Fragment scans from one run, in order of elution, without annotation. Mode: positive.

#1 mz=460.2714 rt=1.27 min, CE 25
strong (>30%): 119.0863
medium (5-30%): 135.0811 281.1392 415.2130
weak (<5%): 129.0555 147.0659

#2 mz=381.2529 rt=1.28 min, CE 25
strong (>30%): 381.2530
medium (5-30%): 142.0273 166.9518 171.1493 210.0915 212.8441 222.9895 323.2472
weak (<5%): 240.2318 268.9137 363.3045

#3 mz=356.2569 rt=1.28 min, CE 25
strong (>30%): 311.2943 356.2542
medium (5-30%): 81.0709 129.1088 309.9009

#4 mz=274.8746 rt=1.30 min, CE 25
strong (>30%): 88.0767 106.0872 122.9254 256.2646

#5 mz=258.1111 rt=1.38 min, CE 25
strong (>30%): 104.1078 258.1113
medium (5-30%): 184.0740
weak (<5%): 125.0005

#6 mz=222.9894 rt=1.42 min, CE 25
strong (>30%): 222.9890
medium (5-30%): 85.0661 89.0608 95.0864 97.0660 111.0819 118.8496 121.1021 123.0815 135.0810 135.1174 145.1006 149.0971 150.1401 159.1176 163.0761 177.0912 177.1285 177.8695 181.9042 187.1126 205.1241

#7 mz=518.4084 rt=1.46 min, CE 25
strong (>30%): 184.0742
medium (5-30%): 104.1079
weak (<5%): 86.0975 483.3710 500.3159

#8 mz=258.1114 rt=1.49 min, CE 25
strong (>30%): 104.1078 258.1115
medium (5-30%): 184.0742
weak (<5%): 125.0006

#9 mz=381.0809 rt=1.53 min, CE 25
strong (>30%): 166.9510 381.0816
medium (5-30%): 110.9309 150.1550 210.1865 333.0156

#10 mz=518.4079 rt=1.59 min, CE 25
strong (>30%): 104.1078 184.0741
medium (5-30%): 483.3707 500.3137
weak (<5%): 86.0974 227.1294 245.1404 313.2741

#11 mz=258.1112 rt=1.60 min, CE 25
strong (>30%): 104.1078 258.1117
medium (5-30%): 184.0741
weak (<5%): 125.0005

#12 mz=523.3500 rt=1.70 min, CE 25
strong (>30%): 184.0742 185.0776 186.0787
medium (5-30%): 104.1079 162.9564 187.0822 505.3413 523.3511
weak (<5%): 86.0974 105.1113 145.0508 338.2767

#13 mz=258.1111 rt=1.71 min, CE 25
strong (>30%): 104.1078 258.1118
medium (5-30%): 184.0741
weak (<5%): 125.0004

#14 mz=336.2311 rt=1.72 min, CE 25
strong (>30%): 336.2277
medium (5-30%): 95.1138 99.8605 110.9219 163.1531 218.8319 283.9658

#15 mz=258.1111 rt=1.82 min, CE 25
strong (>30%): 104.1079 258.1120
medium (5-30%): 184.0742
weak (<5%): 125.0006

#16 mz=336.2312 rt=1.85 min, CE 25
strong (>30%): 336.2266
medium (5-30%): 97.5089 98.2547 110.9190 112.3339 114.1654 190.8587 204.5211 229.5904 301.5461 320.5042

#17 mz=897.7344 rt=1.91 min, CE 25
strong (>30%): 104.1078 897.7294
medium (5-30%): 103.0314 374.2402 626.4715

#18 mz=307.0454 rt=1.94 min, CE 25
strong (>30%): 175.0026 175.0237 307.0412
medium (5-30%): 83.0424 84.9570 103.8751 289.1810

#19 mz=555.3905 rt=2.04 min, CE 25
strong (>30%): 104.1078 184.0742 496.3418
medium (5-30%): 155.0107 313.2745 478.3295
weak (<5%): 397.6843 505.3268

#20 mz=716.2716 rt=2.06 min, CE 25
strong (>30%): 437.2059 499.1772 567.1640
medium (5-30%): 104.1080 459.2510 518.3230 602.2740 613.1548
weak (<5%): 203.0094 262.0838

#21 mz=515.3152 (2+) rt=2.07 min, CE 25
strong (>30%): 104.1078 515.3156
medium (5-30%): 86.0973 313.2756 478.3318 485.7784 926.5205
weak (<5%): 240.1008 478.2585 534.2916 658.2863

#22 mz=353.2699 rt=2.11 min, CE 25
strong (>30%): 81.0707 95.0864 109.1021 121.1028 123.1177 135.1173 153.1283 279.2323 293.2133 353.2680
medium (5-30%): 79.0921 88.0625 141.1278 149.1335

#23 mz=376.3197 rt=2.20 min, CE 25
strong (>30%): 376.3193
weak (<5%): 94.0771 118.8950 341.2340

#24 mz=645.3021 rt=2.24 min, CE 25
strong (>30%): 286.9915 465.2375 645.3004

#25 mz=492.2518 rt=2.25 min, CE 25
strong (>30%): 423.8078 449.2016 492.2513
medium (5-30%): 213.9055 431.1935

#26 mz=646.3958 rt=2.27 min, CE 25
strong (>30%): 341.3064 466.2406
medium (5-30%): 155.0111 184.0742 286.9913 465.2361
weak (<5%): 104.1079 287.9944 317.0650 335.0742 565.3177

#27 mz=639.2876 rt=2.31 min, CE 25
strong (>30%): 639.2874
medium (5-30%): 184.0742 391.0327 477.2310
weak (<5%): 104.1081 122.9681 229.8373 298.9879 316.9988 336.3360 341.3099 355.4337 373.0222 427.1056 459.2198 495.2403 583.2581

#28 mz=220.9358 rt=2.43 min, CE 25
strong (>30%): 90.9776
weak (<5%): 175.1120 203.1073 203.1803

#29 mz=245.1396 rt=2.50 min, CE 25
strong (>30%): 97.1022 125.0969 189.1132 245.1384
medium (5-30%): 81.0711 83.0867 95.0864 97.0662 110.9234 111.0814 113.9641 121.1027 133.1020 153.0916 161.1332 171.1035 175.0983 227.1286 227.1832

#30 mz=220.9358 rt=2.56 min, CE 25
strong (>30%): 90.9776
weak (<5%): 203.1072

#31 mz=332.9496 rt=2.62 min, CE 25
strong (>30%): 135.0036
medium (5-30%): 236.9683 264.9613
weak (<5%): 168.0266 218.9560

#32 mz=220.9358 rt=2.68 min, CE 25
strong (>30%): 90.9776
weak (<5%): 95.0863

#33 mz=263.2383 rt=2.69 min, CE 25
strong (>30%): 245.2276 263.2375
medium (5-30%): 81.0708 83.0866 91.0551 93.0710 95.0866 107.0864 109.1022 119.0863 121.1019 123.1176 127.1128 133.1019 135.1176 147.1177 149.1330 151.1492 161.1340 163.1492 217.1592 245.1565

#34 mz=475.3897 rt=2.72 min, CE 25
strong (>30%): 194.1161

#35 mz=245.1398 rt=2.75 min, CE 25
strong (>30%): 97.1018 125.0968 189.1133 245.1382
medium (5-30%): 81.0710 83.0863 107.0863 111.0451 119.0862 121.1020 129.0556 129.1519 131.9752 133.1014 159.8600 171.1021 175.0964 197.2117 203.1288 227.1286 227.1827

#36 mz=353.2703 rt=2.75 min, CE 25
strong (>30%): 81.0704 95.0862 109.1019 353.2687
medium (5-30%): 93.0705 121.1016 123.1174 275.2009 279.2323 293.2125

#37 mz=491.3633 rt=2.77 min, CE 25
strong (>30%): 210.0900
medium (5-30%): 422.8046
weak (<5%): 167.8122 227.7639 227.7856 364.7964 477.8265 485.8149

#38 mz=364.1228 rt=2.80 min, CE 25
strong (>30%): 364.1220
medium (5-30%): 75.0433 90.9775 135.1710 143.0318 144.8837 158.8043 229.0833 244.0806 305.0866 336.2234

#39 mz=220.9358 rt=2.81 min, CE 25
strong (>30%): 90.9776
weak (<5%): 161.0970 175.1122

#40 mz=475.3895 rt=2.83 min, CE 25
strong (>30%): 194.1160

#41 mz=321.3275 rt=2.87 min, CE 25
strong (>30%): 321.3275
weak (<5%): 144.8793 191.0771 211.0031 253.0120 277.2499

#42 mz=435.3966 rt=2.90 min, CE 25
strong (>30%): 154.1232 171.1498
medium (5-30%): 435.3921
weak (<5%): 109.1016 418.3701

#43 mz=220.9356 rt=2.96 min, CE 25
strong (>30%): 90.9776

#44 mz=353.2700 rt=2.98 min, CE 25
strong (>30%): 81.0707 93.0710 95.0861 109.1019 110.9243 121.1021 135.1170 279.2323 353.2684
medium (5-30%): 83.0862 97.1021 123.1178 127.0201 137.1334 143.8404

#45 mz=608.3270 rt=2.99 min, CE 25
strong (>30%): 104.1079 608.3227
medium (5-30%): 184.0742 477.2311 503.2450 506.2940 562.3207
weak (<5%): 86.0975 447.2211

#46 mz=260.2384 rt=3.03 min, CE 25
strong (>30%): 260.2381
weak (<5%): 97.0136 110.9238 123.0915 213.9713 215.1281 225.1134 225.9007 236.9501 243.1243

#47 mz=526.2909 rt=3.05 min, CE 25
strong (>30%): 104.1079 184.0742 465.2373 526.2885
medium (5-30%): 105.1113 167.9805 185.0777 186.0785 508.3697
weak (<5%): 89.0604 106.1126 341.3061 483.2473

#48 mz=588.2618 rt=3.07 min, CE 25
strong (>30%): 527.2076
medium (5-30%): 468.2189 542.2563 568.2345
weak (<5%): 104.1080 229.9503

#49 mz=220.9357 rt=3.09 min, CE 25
strong (>30%): 90.9776
weak (<5%): 161.0974 175.1127 203.1079 203.1802

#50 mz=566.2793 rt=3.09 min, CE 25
strong (>30%): 477.2311 520.2745
medium (5-30%): 425.3271 459.2221 495.2448 518.2567
weak (<5%): 93.8620 102.9305 144.0687 167.8395 464.2516 481.3309

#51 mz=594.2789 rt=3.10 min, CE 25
strong (>30%): 465.2377 526.2900
medium (5-30%): 167.9809
weak (<5%): 184.0752

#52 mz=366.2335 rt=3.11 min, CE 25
strong (>30%): 338.2375 366.2320
medium (5-30%): 88.1129 320.2266 356.2483 361.2529
weak (<5%): 84.9603 168.0138 197.1947 279.0942

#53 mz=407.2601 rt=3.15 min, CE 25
strong (>30%): 338.2375 366.2327
weak (<5%): 320.2274 384.2440 407.2615

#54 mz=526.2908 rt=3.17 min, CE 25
strong (>30%): 465.2373 526.2917
medium (5-30%): 104.1079 167.9804 184.0742
weak (<5%): 105.1113 133.0867 185.0771 186.0786 341.3068 483.2463 508.3693

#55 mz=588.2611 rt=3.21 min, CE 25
strong (>30%): 527.2075
medium (5-30%): 468.2187 542.2548
weak (<5%): 110.9314 144.8916 167.9868 302.2660

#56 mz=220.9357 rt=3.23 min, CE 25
strong (>30%): 90.9775

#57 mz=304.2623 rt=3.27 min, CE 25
strong (>30%): 304.2618
medium (5-30%): 90.9774 113.0604 157.1485 170.8938 171.1811 206.2032 220.9355

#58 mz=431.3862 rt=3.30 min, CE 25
strong (>30%): 81.0709 90.9779 95.0866 107.0865 109.1026 131.0861 158.9654 163.1491 173.1338 175.1488 226.9521 294.8792

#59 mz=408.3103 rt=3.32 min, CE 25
strong (>30%): 81.0193 94.0271 250.1785
medium (5-30%): 89.0600 90.9776 101.0687 136.0735 150.0900 164.1056 178.1221 192.1366 195.1233 206.1532 209.9714 221.1763 236.1631 248.1622 266.1743 283.0136 367.2360

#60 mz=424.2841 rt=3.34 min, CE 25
strong (>30%): 84.9361 88.9367 96.9929 133.0865 230.0922 239.1498 302.8421 304.2613 339.1405 353.7524 395.8363

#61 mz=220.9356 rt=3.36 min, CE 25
strong (>30%): 90.9775

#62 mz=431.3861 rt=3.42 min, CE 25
strong (>30%): 81.0707 90.9773 95.0864 107.0862 226.9518 228.1956 229.9747 294.8777 374.0761
medium (5-30%): 299.7276

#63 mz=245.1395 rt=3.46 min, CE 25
strong (>30%): 97.1020 125.0967 189.1132 245.1381
medium (5-30%): 79.0550 81.0705 83.0863 107.0862 111.0447 111.0813 113.9647 144.8759 161.1332 171.1027 175.0973 175.1486 203.1290 227.1287

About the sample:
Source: Mus musculus
Instrument: Thermo Q Exactive Plus Orbitrap
Sample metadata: genotype: wild type; method: positive mode, reversed phase C18; material: liver; treatment: normal diet; time: 16 weeks; chromatography: Reversed phase; ACQUITY UPLC CSH C18 (100 x 2.1mm,1.7um)
Data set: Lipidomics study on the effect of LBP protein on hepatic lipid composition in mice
